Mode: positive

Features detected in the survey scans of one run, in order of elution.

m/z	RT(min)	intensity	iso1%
658.629	16.23	5.6e1	-
617.586	16.23	4.8e1	-
184.985	16.23	4.5e1	-
484.486	16.23	1.9e1	-
514.535	16.23	1.9e1	-
660.642	16.24	6.0e1	-
609.609	16.24	4.7e1	-
512.520	16.24	4.2e1	-
508.491	16.24	3.8e1	-
691.693	16.24	3.0e1	-
541.569	16.24	2.4e1	-
748.723	16.24	1.8e1	-
516.460	16.24	1.5e1	-
741.720	16.24	1.4e1	-
633.619	16.24	5.0e1	-
628.593	16.24	3.8e1	-
645.610	16.24	3.8e1	-
565.550	16.24	3.8e1	-
357.263	16.24	3.5e1	-
217.108	16.24	1.7e1	-
550.540	16.25	7.1e1	-
624.636	16.25	6.7e1	-
498.510	16.25	3.1e1	-
511.497	16.25	2.6e1	-
724.680	16.25	1.7e1	-
581.583	16.26	5.4e1	-
621.623	16.26	5.2e1	-
534.508	16.26	4.5e1	-
577.549	16.26	4.3e1	-
573.511	16.26	2.7e1	-
380.341	16.26	2.3e1	-
596.617	16.27	6.0e1	-
672.639	16.27	4.4e1	-
612.637	16.27	3.5e1	-
589.556	16.27	3.4e1	-
520.491	16.27	3.4e1	-
634.157	16.27	2.5e1	-
669.611	16.27	1.6e1	-
610.636	16.28	6.0e1	-
546.491	16.28	3.5e1	-
680.705	16.28	3.2e1	-
384.364	16.28	1.9e1	-
493.456	16.28	1.5e1	-
630.594	16.29	6.5e1	64
662.660	16.29	6.4e1	-
646.623	16.29	5.7e1	-
571.494	16.29	3.8e1	-
401.293	16.29	2.9e1	-
434.339	16.29	2.4e1	-
484.392	16.29	2.3e1	-
726.691	16.29	2.1e1	-
509.480	16.29	2.1e1	-
621.610	16.30	6.5e1	-
576.558	16.30	6.4e1	-
635.639	16.30	5.2e1	-
146.985	16.30	4.5e1	-
496.486	16.30	3.7e1	-
498.526	16.30	2.3e1	-
584.608	16.30	2.2e1	-
927.260	16.30	1.8e1	-
658.614	16.30	4.4e1	-
583.617	16.30	3.8e1	-
570.484	16.30	2.9e1	-
182.969	16.30	2.5e1	-
518.474	16.30	2.4e1	-
440.371	16.30	1.9e1	-
504.435	16.30	1.6e1	-
112.517	16.30	1.4e1	-
338.345	16.31	7.2e1	-
596.603	16.31	7.1e1	-
581.588	16.31	5.3e1	-
619.598	16.31	5.1e1	-
604.593	16.32	7.5e1	-
602.577	16.32	5.8e1	-
670.633	16.32	3.5e1	-
661.634	16.32	3.5e1	-
549.525	16.32	3.4e1	-
698.642	16.32	3.2e1	-
520.497	16.32	3.0e1	-
141.000	16.32	2.4e1	-
545.493	16.32	2.4e1	-
495.469	16.32	1.6e1	-
618.606	16.33	7.2e1	-
650.661	16.33	7.1e1	-
646.634	16.33	6.9e1	-
588.556	16.33	5.5e1	-
577.548	16.33	4.6e1	-
522.508	16.33	4.2e1	-
651.648	16.33	3.9e1	-
143.965	16.33	3.8e1	-
692.698	16.33	3.5e1	-
546.506	16.33	3.2e1	-
525.525	16.33	2.5e1	-
517.455	16.33	1.5e1	-
652.673	16.34	5.3e1	-
540.557	16.34	5.1e1	-
399.319	16.34	3.2e1	-
539.535	16.34	3.0e1	-
494.472	16.34	2.7e1	-
145.958	16.34	2.0e1	-
468.403	16.34	1.7e1	-
512.420	16.34	1.6e1	-
605.587	16.35	5.4e1	-
674.652	16.35	4.9e1	-
613.552	16.35	3.2e1	-
657.611	16.35	3.2e1	-
480.442	16.35	2.2e1	-
355.291	16.35	1.5e1	-
530.483	16.35	1.5e1	-
579.575	16.35	5.7e1	-
512.524	16.35	4.7e1	-
556.587	16.35	3.5e1	-
401.297	16.35	3.0e1	-
567.577	16.36	3.9e1	-
643.600	16.36	3.5e1	-
482.445	16.36	3.4e1	-
629.581	16.36	3.4e1	-
484.494	16.36	2.3e1	-
529.429	16.36	1.4e1	-
664.668	16.37	5.7e1	-
565.557	16.37	4.7e1	-
649.637	16.37	4.2e1	-
184.990	16.37	3.0e1	-
561.513	16.37	2.5e1	-
728.708	16.37	2.2e1	-
384.354	16.37	1.7e1	-
536.524	16.38	6.2e1	-
143.961	16.38	3.8e1	-
661.626	16.38	3.7e1	-
730.693	16.38	3.3e1	-
615.559	16.38	2.9e1	-
569.586	16.38	2.8e1	-
533.481	16.38	2.4e1	-
504.445	16.38	2.0e1	-
479.434	16.38	1.5e1	-
632.614	16.39	7.3e1	-
548.520	16.39	5.6e1	-
633.613	16.39	5.0e1	-
573.526	16.39	2.9e1	-
102.130	16.39	2.3e1	-
730.712	16.39	1.9e1	-
636.649	16.40	7.0e1	-
571.485	16.40	2.3e1	-
647.625	16.41	4.4e1	-
532.486	16.41	2.9e1	-
613.539	16.41	2.5e1	-
561.522	16.41	3.5e1	-
243.893	16.41	2.6e1	-
570.491	16.41	2.5e1	-
415.297	16.41	1.7e1	-
618.606	16.42	7.5e1	-
590.577	16.42	6.7e1	-
508.496	16.42	4.0e1	-
399.314	16.42	3.3e1	-
545.474	16.42	2.8e1	-
702.560	16.42	2.5e1	-
625.654	16.42	2.2e1	-
491.435	16.42	1.5e1	-
622.627	16.43	6.6e1	59
605.581	16.43	5.5e1	-
563.536	16.43	4.4e1	-
136.022	16.43	2.1e1	-
685.659	16.43	1.8e1	-
662.661	16.44	6.2e1	-
676.669	16.44	5.4e1	-
586.534	16.44	4.1e1	-
336.326	16.44	4.0e1	-
549.522	16.44	3.5e1	-
763.550	16.44	2.4e1	-
595.595	16.45	5.9e1	-
593.581	16.45	5.6e1	-
688.675	16.45	5.4e1	-
146.982	16.45	4.3e1	-
583.602	16.45	3.2e1	-
556.582	16.45	2.8e1	-
511.509	16.45	2.7e1	-
537.530	16.45	2.7e1	-
705.528	16.45	2.3e1	-
310.321	16.45	1.4e1	-
512.522	16.46	4.6e1	-
649.643	16.46	4.1e1	-
642.593	16.46	4.1e1	-
639.672	16.46	2.8e1	-
599.540	16.46	2.5e1	-
149.024	16.46	1.5e1	-
630.600	16.46	5.9e1	-
143.965	16.46	2.9e1	-
788.616	16.46	2.4e1	-
590.560	16.47	6.8e1	-
602.567	16.47	5.4e1	-
616.588	16.47	5.0e1	-
357.271	16.47	3.2e1	-
718.702	16.47	2.6e1	-
102.128	16.47	2.3e1	-
652.678	16.48	4.9e1	-
589.550	16.48	4.7e1	-
692.692	16.48	4.3e1	-
548.526	16.48	3.9e1	-
535.503	16.48	3.6e1	-
744.599	16.48	3.6e1	-
